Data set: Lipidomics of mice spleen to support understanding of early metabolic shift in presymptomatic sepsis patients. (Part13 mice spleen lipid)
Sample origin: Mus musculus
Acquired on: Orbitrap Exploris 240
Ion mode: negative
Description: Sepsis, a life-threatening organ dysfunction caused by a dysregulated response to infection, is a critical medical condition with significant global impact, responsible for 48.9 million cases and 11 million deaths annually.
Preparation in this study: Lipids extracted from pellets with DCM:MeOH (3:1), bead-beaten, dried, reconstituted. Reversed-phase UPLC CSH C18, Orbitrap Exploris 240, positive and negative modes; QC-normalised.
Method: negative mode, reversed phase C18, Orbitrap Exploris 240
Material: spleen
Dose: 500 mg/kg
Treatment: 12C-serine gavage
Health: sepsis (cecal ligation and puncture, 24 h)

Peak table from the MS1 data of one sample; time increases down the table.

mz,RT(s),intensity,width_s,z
718.538,550,1.3e5,9,-
768.531,550,8.4e5,12,1
816.515,550,6.0e5,16,-
976.505,550,5.8e5,13,1
1482.090,550,4.2e5,9,1
830.522,550,3.9e5,12,1
207.976,550,3.0e5,49,-
1038.477,550,2.5e5,12,-
892.540,550,2.5e5,10,1
983.537,550,2.2e5,12,-
803.125,550,1.6e5,7,-
924.490,550,1.5e5,10,-
992.477,550,1.5e5,12,-
914.534,551,5.1e5,13,1
837.523,551,1.6e5,12,1
779.656,551,1.3e5,10,-
878.486,552,3.8e5,16,-
862.519,552,3.7e5,12,-
1044.492,552,2.2e5,14,-
1072.167,552,2.1e5,14,-
898.494,552,1.8e5,12,1
930.505,552,1.4e5,16,1
1106.463,552,1.4e5,16,1
970.490,552,1.2e5,12,-
1037.475,553,1.7e5,13,-
221.025,554,7.6e5,70,-
881.608,554,1.9e5,18,-
946.474,554,1.8e5,17,-
1039.479,555,1.4e5,12,-
814.596,555,7.7e5,12,1
860.542,556,1.5e5,9,1
229.874,558,2.4e5,133,-
346.018,558,2.2e5,76,1
210.950,559,8.9e5,132,-
504.135,560,2.0e5,14,1
492.109,560,1.5e5,14,-
271.921,561,1.7e5,128,-
494.106,562,1.5e5,13,-
256.955,563,7.5e5,133,-
299.002,563,4.0e5,131,-
